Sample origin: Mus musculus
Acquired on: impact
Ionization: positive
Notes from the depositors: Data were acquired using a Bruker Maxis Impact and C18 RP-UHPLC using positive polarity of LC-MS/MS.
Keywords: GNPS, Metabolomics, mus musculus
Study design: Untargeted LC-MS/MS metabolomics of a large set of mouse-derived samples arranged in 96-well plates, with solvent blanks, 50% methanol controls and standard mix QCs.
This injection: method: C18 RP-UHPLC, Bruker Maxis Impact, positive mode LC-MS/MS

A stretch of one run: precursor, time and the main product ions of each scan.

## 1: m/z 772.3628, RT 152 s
136.0743 ... 1 | 157.0972 ... 1 | 185.0908 ... 3 | 227.1122 ... 12 | 228.1156 ... 2 | 244.1395 ... 7 | 269.1119 ... 2 | 348.1564 ... 1 | 366.1653 ... 11 | 367.1649 ... 2 | 379.2091 ... 2 | 390.1741 ... 3 | 407.2028 ... 3 | 529.2269 ... 2 | 609.3006 ... 8 | 610.2995 ... 2 | 742.3514 ... 1 | 772.3625 ... 100

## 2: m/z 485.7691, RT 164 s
84.0802 ... 15 | 110.0698 ... 9 | 129.1005 ... 100 | 130.1044 ... 8 | 136.0739 ... 11 | 165.0530 ... 7 | 182.0800 ... 4 | 216.1321 ... 11 | 217.1323 ... 6 | 226.1533 ... 22 | 231.1210 ... 8 | 266.1589 ... 8 | 297.1907 ... 5 | 310.1752 ... 6 | 315.2014 ... 4 | 407.2281 ... 5

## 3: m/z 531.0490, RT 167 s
84.0443 ... 48 | 102.0535 ... 50 | 110.0695 ... 83 | 129.1000 ... 57 | 148.0587 ... 46 | 185.0541 ... 52 | 203.0636 ... 53 | 226.1174 ... 87 | 228.0492 ... 48 | 231.1224 ... 93 | 245.0754 ... 54 | 251.1537 ... 46 | 262.1020 ... 52 | 355.1608 ... 52 | 422.2621 ... 45 | 431.9293 ... 55 | 488.8005 ... 46 | 519.3126 ... 100

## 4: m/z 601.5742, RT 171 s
84.0806 ... 8 | 110.0700 ... 6 | 129.1006 ... 100 | 130.1037 ... 8 | 136.0738 ... 6 | 157.0950 ... 8 | 216.1323 ... 19 | 217.1324 ... 8 | 226.1536 ... 36 | 227.1555 ... 5 | 231.1221 ... 7 | 266.1588 ... 7 | 297.1892 ... 5 | 310.1749 ... 8 | 315.2012 ... 6 | 407.2283 ... 14 | 471.2913 ... 4 | 601.5745 ... 5

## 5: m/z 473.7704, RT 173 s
119.0476 ... 7 | 129.1004 ... 21 | 132.1002 ... 9 | 136.0740 ... 100 | 137.0769 ... 9 | 147.0423 ... 9 | 169.1318 ... 19 | 181.0954 ... 19 | 197.1267 ... 12 | 203.1377 ... 6 | 239.1480 ... 10 | 240.1325 ... 12 | 268.1649 ... 8 | 292.1272 ... 9 | 399.2592 ... 9

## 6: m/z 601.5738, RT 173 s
84.0802 ... 7 | 110.0699 ... 7 | 129.1007 ... 100 | 130.1038 ... 8 | 136.0737 ... 7 | 157.0957 ... 8 | 216.1324 ... 19 | 217.1330 ... 7 | 226.1531 ... 37 | 227.1548 ... 6 | 231.1223 ... 7 | 266.1594 ... 6 | 297.1903 ... 5 | 310.1747 ... 10 | 315.2014 ... 5 | 407.2275 ... 15 | 471.2926 ... 5 | 601.5735 ... 5

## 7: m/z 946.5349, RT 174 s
129.1005 ... 5 | 136.0739 ... 9 | 181.0952 ... 5 | 239.1485 ... 11 | 240.1329 ... 12 | 257.1591 ... 23 | 292.1279 ... 26 | 293.1299 ... 4 | 399.2581 ... 8 | 420.1863 ... 18 | 421.1901 ... 4 | 423.2216 ... 6 | 527.3533 ... 7 | 548.2828 ... 12 | 549.2846 ... 4 | 744.4004 ... 4 | 815.4409 ... 6 | 946.5352 ... 100

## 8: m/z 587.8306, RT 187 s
86.0956 ... 67 | 102.0542 ... 61 | 110.0699 ... 66 | 129.0998 ... 51 | 212.0897 ... 46 | 226.1164 ... 83 | 231.1224 ... 86 | 244.0914 ... 48 | 251.1532 ... 46 | 355.1598 ... 95 | 422.2622 ... 45 | 431.9272 ... 47 | 488.7990 ... 43 | 491.3170 ... 43 | 519.3133 ... 92 | 549.6456 ... 100 | 549.9791 ... 91 | 550.3148 ... 53

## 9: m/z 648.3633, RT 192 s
105.0658 ... 21 | 173.1288 ... 15 | 199.0718 ... 12 | 201.1238 ... 16 | 215.1395 ... 16 | 216.0985 ... 100 | 233.1503 ... 38 | 268.0939 ... 12 | 285.1208 ... 93 | 286.1157 ... 13 | 302.1727 ... 19 | 303.1317 ... 80 | 370.2113 ... 13 | 398.2066 ... 36 | 415.2582 ... 13 | 416.2177 ... 15 | 517.2663 ... 19 | 648.3639 ... 16

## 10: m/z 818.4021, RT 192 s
120.0807 ... 7 | 169.1338 ... 21 | 197.1290 ... 22 | 217.1342 ... 18 | 245.1293 ... 24 | 249.1110 ... 23 | 326.1734 ... 38 | 327.1759 ... 7 | 346.1784 ... 15 | 396.1796 ... 9 | 423.2277 ... 8 | 475.2233 ... 15 | 493.2341 ... 98 | 494.2375 ... 27 | 570.2985 ... 9 | 622.2774 ... 15 | 671.3478 ... 8 | 818.4023 ... 100

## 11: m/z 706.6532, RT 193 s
70.0670 ... 15 | 129.1036 ... 35 | 130.0512 ... 55 | 147.0781 ... 62 | 169.1355 ... 18 | 173.1309 ... 100 | 183.1521 ... 27 | 198.1269 ... 17 | 201.1262 ... 38 | 216.1011 ... 18 | 216.1373 ... 18 | 226.1218 ... 52 | 233.1317 ... 17 | 354.2211 ... 43 | 425.2598 ... 31 | 470.7875 ... 14 | 524.3296 ... 31 | 644.2955 ... 14

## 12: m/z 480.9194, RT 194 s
70.0666 ... 20 | 84.0459 ... 8 | 84.0824 ... 29 | 86.0982 ... 12 | 110.0712 ... 32 | 120.0826 ... 31 | 129.1036 ... 100 | 130.0509 ... 10 | 130.1065 ... 9 | 136.0763 ... 25 | 159.0916 ... 10 | 173.1291 ... 9 | 216.1371 ... 11 | 217.0849 ... 10 | 217.1358 ... 12 | 226.1595 ... 18 | 227.1064 ... 8 | 231.1273 ... 19

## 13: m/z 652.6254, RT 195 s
70.0670 ... 16 | 129.1037 ... 41 | 130.0514 ... 95 | 147.0783 ... 100 | 169.1361 ... 28 | 183.1518 ... 16 | 197.1321 ... 17 | 198.1277 ... 20 | 216.1016 ... 38 | 216.1380 ... 31 | 226.1225 ... 46 | 354.2213 ... 33 | 370.7267 ... 19 | 425.2612 ... 26 | 524.3322 ... 19 | 530.3065 ... 35 | 632.3901 ... 21 | 643.3932 ... 44

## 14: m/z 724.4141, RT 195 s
129.1036 ... 30 | 169.1363 ... 16 | 173.1309 ... 100 | 183.1521 ... 25 | 200.1064 ... 58 | 201.0907 ... 56 | 201.1264 ... 41 | 216.1010 ... 17 | 216.1377 ... 16 | 218.1168 ... 38 | 226.1225 ... 48 | 233.1319 ... 17 | 354.2208 ... 46 | 413.7249 ... 18 | 425.2613 ... 37 | 470.7871 ... 22 | 524.3315 ... 36 | 643.3923 ... 16

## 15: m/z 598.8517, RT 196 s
70.0670 ... 16 | 84.0460 ... 17 | 129.1038 ... 100 | 130.0515 ... 88 | 147.0781 ... 80 | 169.1357 ... 22 | 183.1529 ... 19 | 198.1273 ... 24 | 216.1381 ... 60 | 226.1225 ... 42 | 297.1987 ... 23 | 315.2090 ... 39 | 354.2215 ... 28 | 369.2578 ... 20 | 425.2627 ... 26 | 428.2963 ... 29 | 497.2581 ... 16 | 524.3322 ... 18

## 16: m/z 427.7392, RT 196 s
84.0460 ... 13 | 86.0982 ... 18 | 112.0881 ... 13 | 119.0509 ... 11 | 120.0821 ... 41 | 132.1040 ... 15 | 136.0773 ... 100 | 137.0809 ... 11 | 157.1101 ... 26 | 197.1313 ... 11 | 240.1475 ... 25 | 242.1528 ... 8 | 257.1767 ... 28 | 268.1453 ... 17 | 285.1725 ... 52 | 387.2216 ... 9 | 404.2481 ... 58 | 405.2525 ... 18

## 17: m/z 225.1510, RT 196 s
70.0673 ... 23 | 86.0982 ... 18 | 91.0547 ... 11 | 98.0624 ... 8 | 103.0573 ... 14 | 112.0895 ... 16 | 120.0815 ... 100 | 121.0700 ... 14 | 180.1027 ... 6 | 185.1079 ... 8 | 192.1522 ... 5 | 200.1099 ... 6

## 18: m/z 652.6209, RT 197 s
70.0668 ... 18 | 105.0667 ... 17 | 129.1029 ... 49 | 130.0506 ... 97 | 147.0771 ... 100 | 169.1345 ... 27 | 183.1510 ... 17 | 198.1259 ... 19 | 216.0999 ... 43 | 216.1370 ... 36 | 226.1209 ... 52 | 354.2183 ... 35 | 370.7245 ... 18 | 425.2582 ... 27 | 524.3271 ... 20 | 530.3018 ... 36 | 632.3848 ... 18 | 643.3870 ... 37

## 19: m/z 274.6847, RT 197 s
70.0669 ... 22 | 86.0977 ... 100 | 95.0612 ... 12 | 112.0882 ... 49 | 115.0871 ... 24 | 116.0710 ... 19 | 120.0813 ... 60 | 156.1141 ... 13 | 158.0948 ... 24 | 175.1205 ... 98 | 185.1047 ... 21 | 200.1081 ... 11 | 211.1449 ... 11 | 246.1183 ... 12 | 253.1692 ... 62 | 262.1575 ... 18 | 263.1429 ... 17 | 271.1797 ... 14

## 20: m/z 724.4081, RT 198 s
86.0975 ... 18 | 120.0813 ... 13 | 129.1021 ... 33 | 136.0750 ... 45 | 173.1292 ... 37 | 200.1050 ... 25 | 201.0891 ... 23 | 201.1252 ... 16 | 203.1062 ... 12 | 216.1003 ... 19 | 226.1201 ... 16 | 235.1467 ... 11 | 245.0794 ... 14 | 259.1042 ... 12 | 372.1945 ... 100 | 373.1997 ... 22 | 476.2603 ... 11 | 594.2604 ... 17

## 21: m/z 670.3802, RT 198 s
84.0454 ... 33 | 101.0717 ... 32 | 129.1029 ... 76 | 198.1256 ... 32 | 200.1047 ... 98 | 201.0889 ... 100 | 216.1000 ... 73 | 216.1362 ... 65 | 218.1154 ... 48 | 226.1208 ... 86 | 354.2187 ... 68 | 370.7241 ... 44 | 425.2583 ... 45 | 524.3271 ... 38 | 530.3019 ... 77 | 632.3849 ... 47 | 632.8863 ... 31 | 643.3881 ... 84

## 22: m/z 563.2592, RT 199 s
120.0814 ... 100 | 121.0843 ... 10 | 136.0764 ... 82 | 137.0797 ... 8 | 182.0826 ... 16 | 207.1146 ... 75 | 208.1178 ... 9 | 235.1100 ... 31 | 236.1134 ... 4 | 283.1473 ... 13 | 329.1538 ... 35 | 330.1566 ... 8

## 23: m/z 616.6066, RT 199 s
70.0669 ... 18 | 129.1028 ... 100 | 136.0760 ... 17 | 169.1353 ... 20 | 183.1510 ... 18 | 198.1261 ... 21 | 200.1046 ... 38 | 201.0891 ... 38 | 216.1362 ... 54 | 226.1207 ... 40 | 297.1960 ... 21 | 315.2073 ... 39 | 354.2188 ... 27 | 425.2590 ... 21 | 428.2929 ... 33 | 497.2550 ... 18 | 524.3260 ... 20 | 540.0140 ... 18

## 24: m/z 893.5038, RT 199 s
129.1028 ... 24 | 216.0998 ... 30 | 216.1368 ... 25 | 226.1209 ... 23 | 354.2187 ... 29 | 425.2569 ... 15 | 459.2286 ... 37 | 524.3263 ... 18 | 530.3025 ... 31 | 632.3860 ... 37 | 632.8878 ... 25 | 643.3876 ... 34 | 644.3891 ... 14 | 681.9205 ... 41 | 682.4196 ... 30 | 839.5099 ... 28 | 840.5156 ... 12 | 893.5035 ... 100

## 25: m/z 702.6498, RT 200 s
70.0665 ... 12 | 129.1025 ... 25 | 130.0504 ... 86 | 147.0769 ... 100 | 169.1343 ... 11 | 173.1294 ... 71 | 183.1501 ... 14 | 198.1255 ... 14 | 201.1248 ... 31 | 216.0994 ... 14 | 216.1362 ... 13 | 226.1205 ... 40 | 354.2183 ... 34 | 357.2166 ... 11 | 425.2575 ... 26 | 470.7833 ... 12 | 524.3269 ... 21 | 643.3865 ... 11

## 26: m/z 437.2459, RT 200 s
119.0492 ... 5 | 136.0761 ... 100 | 137.0792 ... 10 | 146.1184 ... 8 | 147.0447 ... 6 | 181.0983 ... 27 | 197.1298 ... 10 | 202.0880 ... 5 | 256.1679 ... 16 | 257.1522 ... 8 | 292.1313 ... 5

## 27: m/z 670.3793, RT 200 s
70.0661 ... 33 | 101.0713 ... 32 | 105.0663 ... 32 | 129.1024 ... 100 | 169.1346 ... 33 | 200.1040 ... 90 | 201.0893 ... 90 | 216.0992 ... 58 | 216.1357 ... 59 | 218.1161 ... 36 | 226.1195 ... 83 | 354.2186 ... 58 | 370.7248 ... 38 | 425.2587 ... 46 | 524.3256 ... 40 | 530.2995 ... 61 | 632.8839 ... 33 | 643.3869 ... 61

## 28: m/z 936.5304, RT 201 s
129.1025 ... 6 | 173.1296 ... 10 | 201.1249 ... 7 | 226.1204 ... 10 | 354.2183 ... 14 | 425.2570 ... 8 | 524.3270 ... 9 | 730.4208 ... 9 | 732.4435 ... 19 | 732.9456 ... 15 | 733.4464 ... 7 | 781.9788 ... 23 | 782.4804 ... 21 | 782.9811 ... 10 | 843.5067 ... 10 | 884.4786 ... 5 | 884.9791 ... 5 | 936.5297 ... 100

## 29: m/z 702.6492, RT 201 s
70.0665 ... 15 | 129.1026 ... 28 | 130.0502 ... 89 | 147.0769 ... 100 | 169.1341 ... 12 | 173.1293 ... 76 | 183.1499 ... 14 | 198.1251 ... 15 | 201.1245 ... 32 | 216.0997 ... 16 | 216.1359 ... 13 | 226.1202 ... 46 | 354.2181 ... 36 | 425.2566 ... 29 | 470.7827 ... 11 | 480.2268 ... 12 | 524.3261 ... 22 | 643.3862 ... 12

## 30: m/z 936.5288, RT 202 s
129.1021 ... 8 | 147.0772 ... 7 | 173.1295 ... 17 | 201.1238 ... 10 | 226.1204 ... 17 | 354.2175 ... 22 | 357.2165 ... 8 | 425.2563 ... 11 | 524.3264 ... 14 | 730.4200 ... 11 | 732.4424 ... 24 | 732.9454 ... 18 | 733.4465 ... 10 | 781.9780 ... 31 | 782.4789 ... 26 | 782.9807 ... 12 | 843.5053 ... 13 | 936.5282 ... 100

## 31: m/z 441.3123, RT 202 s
70.0663 ... 10 | 86.0969 ... 21 | 120.0808 ... 10 | 129.1029 ... 8 | 136.0753 ... 5 | 183.1504 ... 100 | 184.1549 ... 12 | 199.1809 ... 9 | 211.1451 ... 38 | 212.1487 ... 4 | 227.1779 ... 4 | 231.1729 ... 12 | 324.2327 ... 5

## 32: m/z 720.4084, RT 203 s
70.0663 ... 21 | 84.0452 ... 24 | 101.0713 ... 27 | 129.1024 ... 34 | 173.1292 ... 100 | 198.1248 ... 19 | 200.1041 ... 75 | 201.0884 ... 75 | 201.1240 ... 37 | 216.0993 ... 20 | 218.1147 ... 41 | 226.1201 ... 59 | 354.2177 ... 50 | 425.2564 ... 35 | 470.7830 ... 19 | 524.3262 ... 32 | 706.3710 ... 19 | 706.8726 ... 16

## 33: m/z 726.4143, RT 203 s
130.0499 ... 41 | 147.0767 ... 69 | 169.1341 ... 100 | 185.1658 ... 93 | 197.1298 ... 53 | 198.1268 ... 22 | 213.1608 ... 51 | 226.1200 ... 64 | 233.1304 ... 19 | 310.2155 ... 19 | 354.2173 ... 51 | 356.1971 ... 20 | 357.2161 ... 22 | 425.2565 ... 56 | 524.3262 ... 60 | 621.3787 ... 26 | 655.6957 ... 19 | 720.4491 ... 21

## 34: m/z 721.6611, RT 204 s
70.0663 ... 23 | 84.0452 ... 23 | 101.0714 ... 29 | 129.1028 ... 36 | 169.1341 ... 27 | 173.1292 ... 100 | 198.1253 ... 20 | 200.1040 ... 76 | 201.0884 ... 77 | 201.1242 ... 42 | 216.0992 ... 20 | 218.1149 ... 42 | 226.1200 ... 66 | 354.2176 ... 59 | 425.2565 ... 45 | 470.7828 ... 21 | 524.3260 ... 40 | 706.3710 ... 23

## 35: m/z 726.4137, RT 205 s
70.0666 ... 18 | 129.1026 ... 20 | 130.0500 ... 43 | 147.0767 ... 53 | 169.1342 ... 100 | 183.1495 ... 21 | 185.1654 ... 77 | 197.1293 ... 46 | 198.1268 ... 27 | 213.1606 ... 50 | 226.1202 ... 61 | 233.1305 ... 17 | 354.2166 ... 50 | 356.1965 ... 21 | 357.2164 ... 20 | 425.2554 ... 48 | 524.3249 ... 48 | 621.3828 ... 22

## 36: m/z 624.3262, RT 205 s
132.1019 ... 4 | 217.0831 ... 5 | 219.1351 ... 5 | 245.0783 ... 7 | 477.9946 ... 4 | 540.0126 ... 11 | 622.0370 ... 100

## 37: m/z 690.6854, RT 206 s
86.0974 ... 16 | 120.0808 ... 32 | 226.1207 ... 27 | 269.1089 ... 31 | 278.1526 ... 18 | 296.1638 ... 24 | 323.1745 ... 22 | 331.1639 ... 45 | 380.1761 ... 28 | 395.2330 ... 20 | 397.1696 ... 30 | 428.2191 ... 100 | 429.2195 ... 26 | 485.2453 ... 24 | 485.7470 ... 17 | 673.3499 ... 25 | 682.3602 ... 18 | 682.8608 ... 23

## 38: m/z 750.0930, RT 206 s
169.1340 ... 89 | 185.1656 ... 100 | 197.1294 ... 51 | 198.1271 ... 16 | 200.1040 ... 50 | 201.0880 ... 48 | 213.1610 ... 55 | 218.1145 ... 41 | 226.1198 ... 58 | 310.2152 ... 25 | 354.2166 ... 45 | 356.1972 ... 16 | 425.2560 ... 52 | 524.3256 ... 58 | 525.3287 ... 17 | 621.3790 ... 24 | 706.3710 ... 22 | 720.4498 ... 23

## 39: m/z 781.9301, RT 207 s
136.0759 ... 91 | 181.0977 ... 51 | 229.0948 ... 36 | 239.1520 ... 32 | 240.1358 ... 39 | 243.1110 ... 35 | 257.1629 ... 34 | 268.1671 ... 39 | 276.1362 ... 47 | 277.1208 ... 49 | 292.1319 ... 100 | 294.1476 ... 42 | 357.1551 ... 32 | 381.2546 ... 40 | 420.1925 ... 46 | 699.3896 ... 33 | 699.8905 ... 29 | 781.9303 ... 60

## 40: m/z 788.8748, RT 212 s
70.0655 ... 4 | 136.0740 ... 23 | 183.1474 ... 5 | 203.1010 ... 100 | 204.1041 ... 10 | 243.1319 ... 4 | 268.1646 ... 5 | 274.1382 ... 6 | 299.1376 ... 38 | 300.1412 ... 7 | 327.1327 ... 41 | 328.1359 ... 7 | 351.2010 ... 4 | 369.2131 ... 5 | 426.2013 ... 9 | 497.2717 ... 8 | 660.3344 ... 5

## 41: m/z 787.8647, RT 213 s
136.0727 ... 23 | 183.1458 ... 6 | 203.0990 ... 100 | 204.1018 ... 10 | 243.1302 ... 5 | 268.1609 ... 4 | 274.1356 ... 7 | 299.1347 ... 35 | 300.1375 ... 7 | 327.1295 ... 37 | 328.1326 ... 9 | 369.2085 ... 6 | 426.1974 ... 10 | 497.2659 ... 8 | 660.3262 ... 4

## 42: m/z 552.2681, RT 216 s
84.0431 ... 4 | 101.0691 ... 6 | 136.0725 ... 100 | 137.0757 ... 9 | 165.0511 ... 11 | 182.0773 ... 15 | 183.1454 ... 25 | 211.1400 ... 14 | 247.1035 ... 9 | 268.1615 ... 15 | 292.1245 ... 10 | 293.1092 ... 12 | 299.1345 ... 49 | 300.1371 ... 9 | 327.1291 ... 23 | 328.1321 ... 5 | 351.1974 ... 11 | 369.2090 ... 6

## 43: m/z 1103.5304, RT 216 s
268.1613 ... 5 | 299.1346 ... 6 | 327.1295 ... 12 | 369.2082 ... 9 | 426.1961 ... 6 | 497.2661 ... 10 | 660.3277 ... 8 | 661.3219 ... 4 | 678.3380 ... 100 | 679.3415 ... 39 | 680.3438 ... 8 | 693.3536 ... 4 | 777.4044 ... 9 | 794.4017 ... 5 | 922.4565 ... 4 | 1103.5288 ... 37

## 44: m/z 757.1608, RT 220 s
120.0786 ... 7 | 166.0839 ... 10 | 173.1248 ... 5 | 199.1050 ... 7 | 217.1306 ... 17 | 226.1152 ... 5 | 227.1002 ... 20 | 229.1154 ... 5 | 237.1197 ... 5 | 245.1246 ... 12 | 268.1627 ... 10 | 326.1691 ... 4 | 344.1789 ... 100 | 345.1815 ... 17 | 387.2360 ... 4 | 491.2464 ... 9 | 588.2995 ... 34 | 589.3019 ... 12

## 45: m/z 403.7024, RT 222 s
70.0644 ... 16 | 120.0779 ... 100 | 121.0809 ... 9 | 136.0725 ... 21 | 141.0987 ... 14 | 169.0936 ... 14 | 217.1290 ... 22 | 219.1452 ... 43 | 220.1480 ... 7 | 245.1089 ... 30 | 247.1390 ... 24 | 248.1406 ... 4 | 300.1667 ... 7 | 318.1753 ... 5

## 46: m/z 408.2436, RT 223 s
119.0459 ... 5 | 120.0787 ... 13 | 136.0724 ... 100 | 137.0767 ... 7 | 146.1134 ... 16 | 235.1407 ... 14

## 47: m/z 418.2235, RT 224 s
84.0423 ... 11 | 86.0944 ... 20 | 132.0978 ... 9 | 136.0717 ... 100 | 137.0746 ... 9 | 171.1077 ... 7 | 193.0915 ... 8 | 197.1235 ... 13 | 221.0861 ... 5 | 242.1445 ... 5 | 243.1283 ... 18 | 249.1540 ... 5 | 334.1690 ... 12

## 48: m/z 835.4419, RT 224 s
136.0717 ... 64 | 240.0922 ... 18 | 242.1440 ... 17 | 243.1281 ... 33 | 258.1023 ... 14 | 260.1544 ... 28 | 334.1690 ... 87 | 335.1725 ... 17 | 371.1846 ... 28 | 372.1733 ... 12 | 389.1947 ... 21 | 419.2571 ... 20 | 447.2517 ... 20 | 463.2101 ... 24 | 548.2972 ... 16 | 576.2919 ... 34 | 704.3490 ... 27 | 835.4409 ... 100

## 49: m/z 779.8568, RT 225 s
120.0765 ... 11 | 136.0709 ... 28 | 157.0920 ... 16 | 166.0807 ... 12 | 183.1431 ... 10 | 185.0861 ... 28 | 211.1375 ... 9 | 235.1369 ... 27 | 253.1108 ... 21 | 263.1314 ... 14 | 268.1574 ... 8 | 332.1514 ... 6 | 350.1618 ... 100 | 351.1653 ... 23 | 369.2040 ... 9 | 421.1967 ... 8 | 497.2606 ... 14 | 660.3207 ... 9

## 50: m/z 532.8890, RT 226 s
70.0636 ... 8 | 86.0940 ... 4 | 120.0767 ... 21 | 129.0978 ... 25 | 136.0707 ... 100 | 137.0739 ... 7 | 179.0645 ... 7 | 183.1438 ... 13 | 196.0895 ... 8 | 235.1371 ... 23 | 247.1008 ... 5 | 377.6554 ... 4 | 399.6641 ... 10 | 400.1671 ... 5 | 421.6732 ... 5 | 435.6582 ... 6 | 457.6715 ... 9 | 458.1735 ... 4

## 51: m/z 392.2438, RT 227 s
86.0938 ... 18 | 120.0764 ... 100 | 121.0794 ... 10 | 233.1573 ... 20 | 245.1782 ... 6

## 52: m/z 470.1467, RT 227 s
130.0446 ... 8 | 182.0206 ... 99 | 183.0227 ... 9 | 192.0950 ... 60 | 193.0973 ... 7 | 204.0951 ... 10 | 209.0555 ... 6 | 220.0712 ... 5 | 222.0874 ... 10 | 238.0822 ... 100 | 239.0857 ... 14 | 240.0784 ... 6 | 285.0475 ... 9 | 304.0924 ... 17 | 323.0964 ... 10 | 341.1083 ... 12 | 395.1149 ... 23 | 396.1177 ... 6

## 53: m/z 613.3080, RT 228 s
86.0937 ... 11 | 120.0764 ... 100 | 129.0971 ... 28 | 136.0699 ... 14 | 141.0973 ... 14 | 169.0913 ... 17 | 173.1217 ... 17 | 199.1010 ... 17 | 201.1161 ... 25 | 217.1263 ... 31 | 219.1418 ... 61 | 227.0959 ... 32 | 240.1256 ... 9 | 245.1204 ... 16 | 247.1359 ... 32 | 300.1839 ... 9 | 326.1625 ... 17 | 520.2724 ... 23

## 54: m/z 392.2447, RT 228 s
86.0940 ... 16 | 120.0766 ... 100 | 121.0796 ... 9 | 233.1576 ... 16 | 245.1790 ... 5

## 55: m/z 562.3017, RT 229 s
72.0792 ... 6 | 84.0423 ... 7 | 86.0938 ... 10 | 101.0676 ... 7 | 118.0818 ... 5 | 120.0769 ... 37 | 129.0973 ... 26 | 136.0710 ... 100 | 137.0731 ... 8 | 183.1433 ... 23 | 185.1596 ... 15 | 207.1076 ... 7 | 211.1384 ... 9 | 226.1134 ... 7 | 244.0863 ... 7 | 244.1213 ... 8 | 281.1424 ... 11 | 339.1933 ... 9

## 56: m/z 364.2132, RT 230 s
86.0940 ... 6 | 120.0765 ... 100 | 121.0794 ... 8 | 146.1122 ... 13 | 191.1116 ... 14

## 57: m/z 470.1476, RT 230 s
130.0446 ... 5 | 162.0840 ... 7 | 182.0206 ... 100 | 183.0241 ... 11 | 184.0166 ... 5 | 192.0956 ... 19 | 194.0564 ... 8 | 220.0721 ... 52 | 221.0724 ... 8 | 222.0874 ... 10 | 238.0820 ... 75 | 239.0856 ... 12 | 240.0798 ... 5 | 255.0338 ... 5 | 304.0923 ... 6 | 323.0976 ... 52 | 324.0997 ... 10 | 395.1167 ... 17

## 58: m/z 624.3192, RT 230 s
116.0667 ... 5 | 217.0750 ... 5 | 539.9918 ... 11 | 622.0132 ... 100

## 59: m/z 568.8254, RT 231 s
86.0936 ... 11 | 101.0671 ... 19 | 120.0770 ... 11 | 129.0971 ... 28 | 132.0960 ... 14 | 136.0707 ... 100 | 183.1427 ... 26 | 197.1588 ... 13 | 211.1374 ... 20 | 231.1632 ... 12 | 235.1361 ... 9 | 264.1262 ... 11 | 339.1927 ... 49 | 387.2292 ... 10 | 405.2382 ... 45 | 406.2442 ... 11 | 502.2584 ... 17 | 502.2812 ... 15

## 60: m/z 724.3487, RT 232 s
86.0937 ... 20 | 132.0967 ... 15 | 169.1269 ... 55 | 187.1370 ... 16 | 197.1212 ... 47 | 215.1312 ... 22 | 216.0903 ... 15 | 233.1415 ... 100 | 285.1096 ... 16 | 326.1610 ... 67 | 327.1613 ... 18 | 346.1653 ... 16 | 475.2039 ... 20 | 542.7354 ... 25 | 543.2376 ... 18 | 551.7404 ... 16 | 570.2762 ... 18 | 671.3201 ... 16

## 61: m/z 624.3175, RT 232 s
110.0671 ... 6 | 116.0660 ... 14 | 171.0697 ... 5 | 183.1422 ... 4 | 189.0799 ... 8 | 217.0743 ... 15 | 477.9746 ... 4 | 539.9900 ... 10 | 622.0107 ... 100

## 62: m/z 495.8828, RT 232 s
70.0633 ... 17 | 84.0778 ... 24 | 86.0935 ... 20 | 110.0669 ... 22 | 129.0970 ... 100 | 136.0700 ... 64 | 159.0863 ... 10 | 169.1266 ... 22 | 173.1219 ... 26 | 181.0893 ... 10 | 201.1150 ... 12 | 226.1465 ... 15 | 233.1194 ... 15 | 239.1404 ... 19 | 249.0885 ... 11 | 256.1361 ... 15 | 266.1150 ... 11 | 284.1302 ... 16

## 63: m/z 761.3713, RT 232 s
120.0759 ... 37 | 159.1064 ... 29 | 187.1001 ... 27 | 269.0970 ... 39 | 295.1298 ... 37 | 323.1613 ... 63 | 380.1598 ... 42 | 392.1807 ... 100 | 397.1532 ... 36 | 410.1902 ... 52 | 485.2261 ... 49 | 485.7270 ... 31 | 640.3479 ... 41 | 673.3199 ... 35 | 682.3307 ... 46 | 682.8316 ... 34 | 747.8489 ... 46 | 748.3504 ... 35

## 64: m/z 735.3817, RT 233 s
70.0636 ... 11 | 120.0760 ... 46 | 129.0970 ... 20 | 136.0695 ... 22 | 169.1270 ... 100 | 183.1435 ... 11 | 188.0637 ... 18 | 197.1210 ... 75 | 198.1228 ... 16 | 205.0899 ... 13 | 212.0923 ... 11 | 233.1419 ... 25 | 279.1248 ... 47 | 279.1571 ... 12 | 307.1193 ... 32 | 326.1611 ... 51 | 729.3823 ... 32 | 730.3888 ... 13

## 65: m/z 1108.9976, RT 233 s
183.1418 ... 12 | 211.1360 ... 19 | 212.0947 ... 31 | 316.1391 ... 8 | 415.2206 ... 75 | 416.2236 ... 19 | 422.2259 ... 10 | 527.2294 ... 9 | 546.2580 ... 9 | 737.3594 ... 8 | 845.3847 ... 12 | 845.8858 ... 10 | 950.9294 ... 44 | 951.4311 ... 40 | 951.9318 ... 24 | 952.4332 ... 11 | 1007.4624 ... 6 | 1108.9977 ... 100

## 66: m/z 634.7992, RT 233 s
70.0633 ... 8 | 86.0937 ... 5 | 136.0705 ... 7 | 228.1246 ... 9 | 229.0842 ... 5 | 233.1197 ... 10 | 243.0996 ... 10 | 261.1138 ... 6 | 279.1235 ... 100 | 280.1270 ... 16 | 342.1655 ... 7 | 357.1398 ... 11 | 359.1912 ... 8 | 390.1632 ... 6 | 470.2204 ... 8 | 504.2052 ... 7 | 600.2588 ... 5 | 617.2841 ... 11

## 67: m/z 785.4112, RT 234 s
120.0757 ... 100 | 136.0699 ... 25 | 169.1269 ... 33 | 173.1215 ... 36 | 197.1200 ... 28 | 201.1154 ... 19 | 226.1102 ... 29 | 279.1240 ... 87 | 279.1598 ... 43 | 307.1181 ... 66 | 354.2014 ... 26 | 436.1560 ... 30 | 568.3165 ... 34 | 568.8177 ... 22 | 730.3861 ... 18 | 769.4146 ... 19 | 781.9424 ... 22 | 782.4446 ... 22

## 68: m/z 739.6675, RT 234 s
86.0932 ... 11 | 146.0539 ... 12 | 159.0853 ... 15 | 183.1416 ... 29 | 184.1007 ... 9 | 188.0630 ... 100 | 189.0663 ... 12 | 203.0583 ... 13 | 205.0892 ... 43 | 206.0926 ... 7 | 211.1357 ... 19 | 212.0947 ... 51 | 309.1449 ... 9 | 316.1384 ... 9 | 318.1691 ... 10 | 415.2203 ... 24 | 416.2228 ... 7 | 422.2254 ... 8

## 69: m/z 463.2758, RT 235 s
86.0931 ... 21 | 120.0754 ... 100 | 121.0786 ... 9 | 191.1100 ... 85 | 192.1131 ... 12 | 219.1039 ... 35 | 220.1068 ... 5 | 233.1558 ... 10 | 245.1765 ... 21

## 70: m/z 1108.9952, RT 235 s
183.1416 ... 13 | 211.1355 ... 20 | 212.0944 ... 33 | 316.1386 ... 8 | 318.1694 ... 6 | 415.2197 ... 80 | 416.2227 ... 20 | 422.2254 ... 10 | 527.2285 ... 9 | 546.2566 ... 9 | 737.3591 ... 9 | 845.3834 ... 12 | 845.8842 ... 11 | 950.9278 ... 46 | 951.4294 ... 42 | 951.9300 ... 25 | 952.4306 ... 12 | 1108.9955 ... 100

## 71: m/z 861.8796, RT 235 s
136.0694 ... 19 | 157.0900 ... 10 | 166.0789 ... 6 | 183.1414 ... 5 | 185.0842 ... 24 | 253.1081 ... 16 | 268.1556 ... 5 | 299.1273 ... 41 | 300.1307 ... 8 | 327.1218 ... 51 | 328.1247 ... 11 | 350.1584 ... 100 | 351.1616 ... 20 | 369.1992 ... 6 | 421.1938 ... 9 | 426.1876 ... 15 | 497.2548 ... 9 | 660.3138 ... 7

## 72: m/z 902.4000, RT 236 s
120.0754 ... 12 | 136.0696 ... 6 | 199.0992 ... 6 | 207.1043 ... 9 | 227.0934 ... 20 | 235.0983 ... 34 | 236.1016 ... 4 | 243.1246 ... 5 | 283.1335 ... 7 | 358.1845 ... 100 | 359.1873 ... 19 | 382.1626 ... 44 | 383.1660 ... 11 | 517.2268 ... 6 | 521.2429 ... 18 | 522.2454 ... 5 | 545.2216 ... 9 | 902.4005 ... 11

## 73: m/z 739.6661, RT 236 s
86.0934 ... 14 | 129.0964 ... 11 | 146.0534 ... 12 | 159.0843 ... 18 | 183.1417 ... 33 | 184.1006 ... 13 | 188.0626 ... 100 | 189.0673 ... 11 | 203.0582 ... 13 | 205.0890 ... 48 | 211.1352 ... 21 | 212.0944 ... 54 | 213.0984 ... 8 | 309.1432 ... 9 | 316.1386 ... 8 | 318.1685 ... 10 | 415.2197 ... 24 | 422.2254 ... 10

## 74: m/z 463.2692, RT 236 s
86.0916 ... 24 | 120.0738 ... 100 | 121.0767 ... 11 | 191.1072 ... 74 | 192.1105 ... 10 | 219.1002 ... 26 | 233.1521 ... 8 | 245.1722 ... 16
